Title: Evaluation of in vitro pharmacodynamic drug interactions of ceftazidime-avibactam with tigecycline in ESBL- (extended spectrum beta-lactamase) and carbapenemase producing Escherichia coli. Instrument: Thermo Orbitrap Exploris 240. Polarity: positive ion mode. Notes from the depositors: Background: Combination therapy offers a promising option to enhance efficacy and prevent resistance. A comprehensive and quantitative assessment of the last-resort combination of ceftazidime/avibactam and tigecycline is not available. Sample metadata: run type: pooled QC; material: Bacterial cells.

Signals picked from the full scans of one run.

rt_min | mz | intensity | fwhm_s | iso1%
9.46 | 487.2026 | 7.3e5 | 6 | -
9.46 | 75.0261 | 6.3e5 | 12 | -
9.47 | 198.1234 | 7.9e5 | 13 | -
9.47 | 456.3174 | 7.8e5 | 16 | 30
9.47 | 325.1501 | 6.1e5 | 18 | 27
9.49 | 279.1447 | 4.4e6 | 10 | 14
9.49 | 304.1499 | 1.2e6 | 9 | 14
9.49 | 476.2820 | 5.4e5 | 7 | 20
9.50 | 345.1764 | 2.4e6 | 7 | 17
9.50 | 487.2392 | 6.6e5 | 13 | -
9.52 | 90.0547 | 4.4e6 | 7 | -
9.52 | 183.1125 | 1.4e6 | 5 | -
9.52 | 269.1104 | 5.8e5 | 6 | -
9.53 | 440.2245 | 1.7e6 | 8 | 20
9.53 | 375.1691 | 5.7e5 | 7 | -
9.55 | 261.0900 | 4.8e6 | 6 | 12
9.55 | 368.1924 | 8.0e5 | 7 | 21
9.55 | 222.0758 | 7.5e5 | 6 | -
9.56 | 449.2136 | 3.1e6 | 6 | 21
9.56 | 475.2391 | 1.6e6 | 12 | 26
9.56 | 431.2130 | 1.3e6 | 16 | 22
9.56 | 506.2964 | 9.1e5 | 18 | 32
9.56 | 301.0823 | 8.8e5 | 12 | -
9.56 | 642.3078 | 8.6e5 | 7 | 28
9.56 | 495.2554 | 7.4e5 | 16 | -
9.56 | 487.2026 | 7.2e5 | 11 | -
9.56 | 365.1048 | 5.6e5 | 6 | -
9.58 | 72.0806 | 4.7e6 | 9 | -
9.58 | 244.1288 | 4.1e6 | 8 | 10
9.58 | 465.2006 | 3.3e6 | 9 | 23
9.58 | 558.2871 | 2.3e6 | 9 | 33
9.58 | 373.2552 | 2.1e6 | 9 | 18
9.58 | 189.1231 | 1.9e6 | 47 | -
9.58 | 180.0864 | 1.8e6 | 6 | -
9.58 | 302.1817 | 1.6e6 | 8 | 13
9.58 | 315.1770 | 7.9e5 | 6 | -
9.58 | 652.2925 | 5.5e5 | 8 | -
9.59 | 118.0860 | 5.8e6 | 14 | -
9.59 | 362.1917 | 1.0e6 | 10 | 16
9.59 | 459.2443 | 8.1e5 | 9 | 17
9.59 | 122.0786 | 5.6e5 | 12 | -
9.61 | 303.1294 | 6.6e5 | 9 | -
9.63 | 736.3607 | 2.4e6 | 16 | 36
9.63 | 543.2763 | 7.3e5 | 11 | -
9.64 | 90.0548 | 4.0e6 | 15 | -
9.64 | 387.1869 | 5.3e5 | 7 | -
9.66 | 72.0806 | 5.1e6 | 6 | -
9.66 | 193.1312 | 2.0e6 | 13 | 23
9.66 | 265.0849 | 9.5e5 | 8 | -
9.66 | 104.0527 | 6.0e5 | 96 | -
9.66 | 350.1375 | 5.3e5 | 11 | -
9.66 | 721.3134 | 5.3e5 | 10 | 45
9.67 | 355.1971 | 2.0e6 | 11 | 25
9.67 | 239.1023 | 2.0e6 | 7 | 13
9.67 | 488.2343 | 8.0e5 | 8 | 29
9.69 | 536.2372 | 6.2e5 | 5 | -
9.69 | 390.1865 | 5.8e5 | 11 | 23
9.69 | 248.1319 | 5.3e5 | 8 | -
9.70 | 416.2134 | 9.6e5 | 11 | 19
9.70 | 656.3234 | 7.7e5 | 10 | 39
9.70 | 501.3135 | 7.7e5 | 8 | 21
9.72 | 318.1654 | 2.4e6 | 17 | 14
9.72 | 289.1502 | 6.4e5 | 13 | -
9.72 | 227.1387 | 6.2e5 | 21 | -
9.73 | 244.1653 | 1.6e6 | 15 | -
9.73 | 575.3026 | 7.7e5 | 7 | 24
9.75 | 104.0705 | 5.6e6 | 5 | -
9.75 | 340.1867 | 1.7e6 | 8 | 21
9.75 | 387.2630 | 1.4e6 | 10 | -
9.75 | 267.1084 | 1.3e6 | 7 | -
9.75 | 241.1180 | 1.0e6 | 7 | 13
9.75 | 259.1417 | 8.2e5 | 7 | -
9.75 | 512.2542 | 6.8e5 | 33 | -
9.75 | 560.3029 | 5.3e5 | 5 | -
9.77 | 203.1136 | 1.5e6 | 7 | -
9.78 | 104.0704 | 5.2e6 | 6 | -
9.78 | 328.1975 | 1.8e6 | 7 | 21
9.78 | 331.1720 | 1.6e6 | 7 | 20
9.78 | 553.8004 | 1.5e6 | 8 | 67
9.78 | 206.1020 | 1.0e6 | 8 | -
9.78 | 243.1448 | 7.3e5 | 15 | -
9.78 | 192.0864 | 6.5e5 | 20 | -
9.78 | 301.1502 | 6.1e5 | 8 | -
9.78 | 630.3081 | 5.5e5 | 6 | -
9.80 | 173.0918 | 3.5e6 | 14 | -
9.80 | 287.1709 | 3.4e6 | 11 | 14
9.80 | 288.2026 | 3.3e6 | 9 | 13
9.80 | 511.2503 | 3.2e6 | 34 | -
9.80 | 357.1876 | 2.1e6 | 7 | 15
9.80 | 388.2681 | 1.6e6 | 7 | -
9.80 | 427.1817 | 9.8e5 | 6 | -
9.80 | 311.1346 | 7.8e5 | 7 | -
9.80 | 430.1927 | 6.9e5 | 8 | -
9.80 | 193.6299 | 5.3e5 | 7 | -
9.81 | 398.2029 | 6.9e6 | 9 | 19
9.81 | 203.1024 | 1.9e6 | 9 | 10
9.81 | 303.1658 | 1.4e6 | 8 | 12
9.81 | 536.3180 | 1.1e6 | 10 | 26
9.81 | 274.1395 | 9.0e5 | 10 | -
9.81 | 269.1504 | 7.1e5 | 5 | -
9.81 | 404.1922 | 6.0e5 | 7 | -
9.83 | 246.1445 | 2.2e6 | 10 | 11
9.84 | 304.1499 | 1.1e6 | 7 | 20
9.86 | 104.0704 | 5.2e6 | 9 | -
9.86 | 90.0548 | 3.7e6 | 10 | -
9.86 | 626.3128 | 1.1e6 | 17 | 29
9.86 | 275.1233 | 7.0e5 | 10 | -
9.87 | 465.2007 | 2.2e6 | 9 | 21
9.87 | 334.1604 | 2.2e6 | 9 | -
9.87 | 616.2923 | 1.5e6 | 8 | 29
9.87 | 598.3183 | 9.6e5 | 9 | -
9.87 | 617.3604 | 7.3e5 | 9 | 38
9.89 | 265.0850 | 3.4e6 | 7 | 9
9.89 | 298.1869 | 2.1e6 | 11 | 13
9.89 | 269.1642 | 1.8e6 | 8 | -
9.89 | 261.1442 | 7.4e5 | 11 | -
9.89 | 233.1493 | 5.9e5 | 77 | -
9.91 | 274.1758 | 1.1e6 | 19 | -
9.91 | 473.1872 | 5.9e5 | 14 | 28
9.91 | 410.1916 | 5.4e5 | 8 | 33
9.92 | 376.1711 | 3.1e6 | 7 | 22
9.92 | 370.1580 | 1.3e6 | 8 | 16
9.92 | 287.1478 | 1.2e6 | 8 | -
9.92 | 287.1345 | 5.6e5 | 10 | -
9.94 | 483.2556 | 1.6e6 | 9 | 29
9.94 | 269.1722 | 7.9e5 | 7 | -
9.94 | 571.2940 | 5.6e5 | 5 | 20
9.95 | 390.1867 | 2.9e6 | 8 | 16
9.97 | 233.1130 | 5.3e6 | 12 | 11
9.97 | 150.0581 | 3.9e6 | 12 | -
9.97 | 186.1235 | 3.2e6 | 9 | 19
9.97 | 161.0919 | 2.5e6 | 11 | 10
9.97 | 408.1761 | 1.9e6 | 7 | 20
9.97 | 291.1424 | 1.8e6 | 8 | -
9.97 | 468.2084 | 1.6e6 | 8 | 22
9.97 | 274.1870 | 8.0e5 | 8 | -
9.97 | 437.2502 | 7.8e5 | 10 | 37
9.97 | 594.2976 | 5.7e5 | 8 | 20
9.98 | 423.2597 | 5.2e6 | 12 | 24
9.98 | 170.0922 | 1.6e6 | 13 | 11
9.98 | 269.1508 | 1.4e6 | 7 | -
9.98 | 271.1674 | 7.6e5 | 12 | 19
9.98 | 488.3074 | 7.2e5 | 8 | -
10.00 | 260.1967 | 8.1e5 | 23 | 17
10.01 | 258.1098 | 5.7e6 | 7 | 8
10.03 | 90.0548 | 3.5e6 | 8 | -
10.03 | 284.1713 | 1.3e6 | 9 | 16
10.04 | 269.1104 | 2.2e6 | 8 | 12
10.04 | 74.0599 | 1.3e6 | 27 | -
10.04 | 72.0794 | 8.9e5 | 9 | -
10.04 | 258.1559 | 6.5e5 | 9 | -
10.06 | 493.2498 | 3.7e6 | 6 | 21
10.06 | 148.0602 | 2.6e6 | 9 | -
10.06 | 446.2968 | 2.4e6 | 11 | 20
10.06 | 248.1256 | 1.2e6 | 6 | -
10.06 | 229.1180 | 7.2e5 | 10 | -
10.06 | 515.2320 | 5.8e5 | 6 | -
10.08 | 72.0806 | 5.8e6 | 35 | -
10.08 | 334.1605 | 3.2e6 | 7 | 15
10.08 | 580.2813 | 9.8e5 | 5 | 24
10.08 | 537.2185 | 5.6e5 | 6 | 35
10.09 | 104.0705 | 4.5e6 | 22 | -
10.09 | 269.1131 | 3.1e6 | 7 | 12
10.09 | 106.0496 | 1.1e6 | 4 | -
10.09 | 308.1237 | 5.2e5 | 6 | -
10.11 | 190.1184 | 2.3e6 | 6 | 7
10.11 | 475.2393 | 2.2e6 | 16 | 23
10.12 | 291.0972 | 3.3e6 | 7 | 12
10.12 | 458.2968 | 7.4e5 | 7 | -
10.12 | 403.2184 | 6.3e5 | 6 | -
10.14 | 133.0606 | 3.2e6 | 6 | -
10.14 | 414.2091 | 1.1e6 | 7 | -
10.14 | 256.1421 | 6.5e5 | 9 | -
10.14 | 304.1498 | 5.7e5 | 9 | -
10.15 | 150.0581 | 3.7e6 | 7 | -
10.15 | 388.1347 | 7.4e5 | 6 | -
10.15 | 515.2565 | 6.5e5 | 6 | -
10.15 | 398.1686 | 5.7e5 | 7 | -
10.15 | 624.2975 | 5.5e5 | 15 | 33
10.17 | 179.1283 | 1.7e6 | 8 | -
10.17 | 751.3715 | 1.5e6 | 7 | 43
10.17 | 175.1075 | 1.2e6 | 10 | -
10.17 | 358.2463 | 8.6e5 | 7 | -
10.17 | 437.2502 | 6.0e5 | 7 | -
10.17 | 260.1237 | 5.9e5 | 7 | -
10.18 | 60.0443 | 5.2e6 | 7 | 3
10.18 | 251.1500 | 3.2e6 | 40 | -
10.18 | 88.0391 | 2.4e6 | 8 | -
10.18 | 587.2596 | 2.3e6 | 8 | 35
10.18 | 191.1024 | 2.0e6 | 9 | 12
10.18 | 562.2993 | 7.8e5 | 8 | 39
10.18 | 410.1553 | 7.5e5 | 6 | -
10.18 | 112.0868 | 6.2e5 | 20 | -
10.18 | 83.0602 | 5.9e5 | 7 | -
10.18 | 110.0568 | 5.7e5 | 9 | -
10.20 | 568.2717 | 3.1e6 | 15 | 27
10.20 | 156.0766 | 2.9e6 | 17 | -
10.20 | 270.1809 | 2.6e6 | 13 | 18
10.20 | 345.2492 | 2.0e6 | 9 | 18
10.20 | 457.2399 | 1.7e6 | 9 | 20
10.20 | 354.2132 | 6.2e5 | 12 | -
10.20 | 513.3138 | 6.1e5 | 8 | 27
10.20 | 67.2906 | 5.2e5 | 17 | -
10.21 | 270.1577 | 2.8e6 | 16 | -
10.21 | 271.1646 | 9.2e5 | 14 | 19
10.21 | 110.0712 | 8.1e5 | 16 | -
10.23 | 166.0860 | 6.8e6 | 4 | -
10.23 | 90.0548 | 3.4e6 | 15 | -
10.23 | 525.3388 | 2.4e6 | 24 | -
10.23 | 346.0543 | 9.6e5 | 7 | -
10.23 | 561.7978 | 9.4e5 | 11 | -
10.26 | 150.0581 | 3.6e6 | 4 | -
10.28 | 272.1350 | 3.4e6 | 7 | 13
10.28 | 390.1867 | 2.2e6 | 6 | 19
10.28 | 269.1729 | 7.7e5 | 16 | -
10.28 | 537.2657 | 7.1e5 | 8 | -
10.28 | 331.1607 | 6.5e5 | 12 | -
10.28 | 484.2032 | 6.3e5 | 8 | -
10.28 | 252.1534 | 5.5e5 | 20 | -
10.29 | 269.1679 | 2.2e6 | 16 | -
10.29 | 245.1195 | 1.7e6 | 8 | -
10.29 | 555.2287 | 1.0e6 | 7 | 28
10.29 | 412.1839 | 8.8e5 | 10 | -
10.29 | 269.2207 | 5.3e5 | 10 | -
10.31 | 269.1701 | 1.8e6 | 15 | -
10.31 | 245.1212 | 1.6e6 | 7 | -
10.31 | 516.3133 | 1.5e6 | 9 | 26
10.31 | 329.1816 | 5.9e5 | 16 | -
10.31 | 568.2592 | 5.4e5 | 6 | -
10.32 | 70.0650 | 5.5e6 | 55 | -
10.32 | 245.1065 | 2.0e6 | 7 | -
10.32 | 120.0806 | 1.7e6 | 5 | -
10.32 | 228.4168 | 5.5e5 | 8 | -
10.34 | 502.2502 | 2.8e6 | 7 | 25
10.34 | 578.2660 | 2.0e6 | 6 | 28
10.34 | 515.2818 | 1.2e6 | 7 | 39
10.34 | 591.2975 | 1.1e6 | 7 | 22
10.35 | 489.2186 | 1.7e6 | 7 | 22
10.35 | 246.1099 | 1.5e6 | 8 | -
10.35 | 70.0638 | 1.3e6 | 9 | -
10.35 | 267.0949 | 1.3e6 | 9 | 13
10.35 | 755.3554 | 1.1e6 | 9 | 43
10.35 | 356.1426 | 7.5e5 | 6 | -
10.35 | 343.1722 | 6.3e5 | 7 | -
10.37 | 536.3073 | 9.5e5 | 6 | 31
10.37 | 237.9629 | 5.4e5 | 6 | -
10.38 | 460.3125 | 6.5e6 | 9 | 25
10.40 | 475.2395 | 1.2e6 | 6 | 17
10.40 | 318.1657 | 8.6e5 | 6 | -
10.40 | 604.2815 | 7.5e5 | 12 | 29
10.40 | 526.3423 | 6.6e5 | 27 | -
10.42 | 256.1654 | 2.4e6 | 8 | 18
10.42 | 455.3055 | 2.3e6 | 25 | 18
10.42 | 276.1075 | 2.2e6 | 6 | 10
10.42 | 409.2555 | 6.5e5 | 6 | -
10.42 | 361.1715 | 6.1e5 | 6 | -
10.42 | 365.2180 | 5.5e5 | 10 | -
10.43 | 323.1841 | 1.4e6 | 7 | -
10.43 | 227.6547 | 1.3e6 | 11 | 22
10.43 | 191.1025 | 8.6e5 | 6 | -
10.43 | 428.2102 | 5.5e5 | 8 | 42
10.45 | 104.0705 | 3.9e6 | 6 | -
10.45 | 428.2864 | 8.2e5 | 16 | 20
10.46 | 118.0861 | 5.2e6 | 18 | -
10.46 | 150.0581 | 4.0e6 | 11 | -
10.46 | 90.0548 | 3.5e6 | 6 | -
10.46 | 244.1290 | 3.3e6 | 7 | 13
10.46 | 120.0806 | 1.8e6 | 13 | -
10.46 | 372.1874 | 1.0e6 | 8 | 17
10.46 | 258.1559 | 9.0e5 | 7 | -
10.46 | 561.7979 | 7.1e5 | 11 | -
10.46 | 411.2348 | 5.3e5 | 10 | 48
10.48 | 72.0806 | 4.2e6 | 16 | -
10.48 | 168.0765 | 4.1e6 | 6 | 8
10.48 | 586.2822 | 2.7e6 | 9 | 27
10.48 | 106.0497 | 1.7e6 | 23 | -
10.48 | 460.2330 | 7.3e5 | 8 | 21
10.48 | 608.2642 | 5.8e5 | 9 | 28
10.49 | 384.1874 | 2.8e6 | 9 | 17
10.49 | 227.1024 | 2.4e6 | 15 | -
10.49 | 229.1293 | 1.7e6 | 9 | 12
10.49 | 231.0973 | 1.6e6 | 7 | -
10.49 | 506.2240 | 6.2e5 | 7 | 23
10.51 | 120.0653 | 2.7e6 | 6 | -
10.51 | 467.2607 | 1.3e6 | 7 | 26
10.51 | 244.1653 | 7.4e5 | 8 | -
10.51 | 485.2349 | 6.5e5 | 14 | -
10.52 | 74.0599 | 1.1e6 | 12 | -
10.52 | 230.1496 | 8.1e5 | 10 | -
10.54 | 104.0704 | 3.4e6 | 4 | -
10.54 | 147.0762 | 2.7e6 | 6 | 5
10.54 | 311.1234 | 2.0e6 | 6 | 14
10.54 | 237.0901 | 1.8e6 | 10 | 12
10.54 | 293.1128 | 1.5e6 | 6 | 16
10.54 | 275.1347 | 1.1e6 | 6 | 13
10.54 | 520.2762 | 9.5e5 | 18 | 29
10.54 | 346.1605 | 7.0e5 | 6 | -
10.54 | 230.1133 | 6.9e5 | 7 | -
10.55 | 221.1130 | 3.8e6 | 8 | 8
10.55 | 556.2717 | 7.4e5 | 12 | 22
10.57 | 90.0548 | 3.6e6 | 8 | -
10.57 | 203.1024 | 7.0e5 | 8 | -
10.58 | 166.0860 | 6.5e6 | 22 | -
10.58 | 581.8135 | 1.0e6 | 14 | 60
10.58 | 414.1979 | 8.4e5 | 10 | 24
10.58 | 511.3231 | 7.8e5 | 8 | 30
10.58 | 562.2709 | 7.5e5 | 10 | 31
10.58 | 359.2649 | 7.3e5 | 9 | -
10.58 | 458.2968 | 7.3e5 | 9 | 29
10.62 | 72.0806 | 4.1e6 | 5 | -
10.63 | 150.0581 | 3.9e6 | 10 | -
10.63 | 167.0894 | 7.8e5 | 108 | -
10.65 | 345.2240 | 1.4e6 | 11 | -
10.66 | 288.2109 | 2.2e6 | 14 | -
10.66 | 322.1729 | 5.2e5 | 8 | -
10.68 | 72.0806 | 3.5e6 | 7 | -
10.68 | 575.3979 | 9.4e5 | 10 | 38
10.68 | 612.2980 | 6.3e5 | 27 | 31
10.68 | 288.2192 | 5.2e5 | 18 | -
10.69 | 90.0548 | 3.2e6 | 16 | -
10.69 | 120.0653 | 2.5e6 | 41 | -
10.69 | 288.1889 | 7.7e5 | 9 | 29
10.69 | 310.1844 | 7.6e5 | 14 | -
10.71 | 70.0638 | 1.3e6 | 13 | -
10.71 | 609.3819 | 6.1e5 | 8 | 41
10.72 | 289.1999 | 4.5e6 | 22 | -
10.72 | 323.1839 | 1.5e6 | 9 | -
10.72 | 272.1349 | 8.6e5 | 6 | -
10.72 | 362.1554 | 7.3e5 | 8 | -
10.72 | 72.0512 | 6.4e5 | 19 | -
10.74 | 86.0963 | 6.3e6 | 6 | -
10.74 | 176.1027 | 4.4e6 | 6 | 7
10.74 | 159.0762 | 3.8e6 | 6 | 9
10.75 | 189.0868 | 1.0e6 | 8 | -
10.77 | 203.1500 | 2.1e6 | 9 | 11
10.79 | 120.0806 | 1.6e6 | 4 | -
10.79 | 304.2994 | 8.3e5 | 115 | -
10.79 | 373.2460 | 7.3e5 | 6 | -
10.79 | 376.1710 | 7.1e5 | 8 | 16
10.80 | 603.3338 | 3.4e6 | 7 | 28
10.80 | 467.2607 | 8.6e5 | 7 | 23
10.80 | 84.0806 | 5.5e5 | 14 | -
10.82 | 372.2367 | 8.7e5 | 8 | -
10.83 | 86.0963 | 6.7e6 | 8 | -
10.83 | 118.0861 | 5.2e6 | 31 | -
10.83 | 274.1872 | 4.3e6 | 10 | 14
10.83 | 150.0581 | 4.1e6 | 18 | -
10.83 | 428.2611 | 1.7e6 | 7 | 21
10.83 | 84.0441 | 1.3e6 | 5 | -
10.83 | 562.2712 | 5.5e5 | 5 | -
10.85 | 330.1768 | 1.9e6 | 7 | 16
10.85 | 414.1979 | 1.1e6 | 8 | 18
10.85 | 403.2296 | 1.0e6 | 6 | -
10.85 | 744.3512 | 7.3e5 | 6 | -
10.88 | 457.2400 | 4.5e6 | 6 | 18
10.88 | 346.1829 | 1.9e6 | 6 | -
10.88 | 288.2132 | 1.7e6 | 23 | -
10.88 | 359.2397 | 8.7e5 | 5 | -
10.89 | 294.1764 | 6.1e5 | 8 | -
10.89 | 290.1344 | 5.5e5 | 6 | -
10.91 | 86.0962 | 4.8e6 | 8 | -
10.91 | 267.1006 | 4.5e6 | 8 | 12
10.91 | 343.1720 | 2.4e6 | 6 | 15
10.91 | 556.3191 | 1.3e6 | 8 | 32
10.91 | 495.0776 | 9.9e5 | 6 | -
10.91 | 148.0856 | 9.5e5 | 7 | -
10.91 | 148.0676 | 6.1e5 | 6 | -
10.91 | 228.4171 | 6.0e5 | 22 | -
10.92 | 218.1245 | 3.3e6 | 8 | 10
10.92 | 297.1076 | 1.2e6 | 6 | -
10.92 | 148.0664 | 7.7e5 | 6 | -
10.94 | 290.2092 | 1.3e6 | 9 | -
10.94 | 85.0282 | 1.0e6 | 7 | -
10.94 | 451.2658 | 5.5e5 | 7 | -
10.96 | 153.0769 | 1.4e6 | 8 | -
10.96 | 131.0336 | 1.4e6 | 9 | -
10.96 | 476.2820 | 1.3e6 | 6 | 24
10.96 | 301.1502 | 6.9e5 | 5 | -
10.97 | 261.1935 | 3.3e6 | 4 | -
10.97 | 295.1780 | 1.1e6 | 5 | -
10.97 | 228.4187 | 6.7e5 | 7 | -
10.97 | 277.1543 | 5.7e5 | 6 | -
10.99 | 148.0563 | 2.8e6 | 8 | -
10.99 | 129.1021 | 1.8e6 | 6 | -
10.99 | 84.0791 | 1.6e6 | 6 | -
10.99 | 244.1289 | 1.4e6 | 5 | -
10.99 | 84.0804 | 7.8e5 | 12 | -
11.00 | 243.1701 | 5.4e6 | 5 | 12
11.00 | 428.2611 | 1.5e6 | 8 | -
11.00 | 84.0806 | 1.4e6 | 6 | -
11.00 | 519.3858 | 1.1e6 | 5 | -
11.00 | 502.2976 | 9.3e5 | 8 | 33
11.00 | 65.0496 | 8.0e5 | 6 | -
11.00 | 282.1785 | 8.0e5 | 6 | -
11.02 | 299.0999 | 1.2e6 | 19 | -
11.03 | 177.0868 | 1.9e6 | 6 | -
11.03 | 456.2085 | 1.0e6 | 15 | 23
11.03 | 246.1811 | 9.0e5 | 6 | -
11.03 | 546.2402 | 6.4e5 | 6 | -
11.05 | 528.3133 | 5.8e6 | 7 | 26
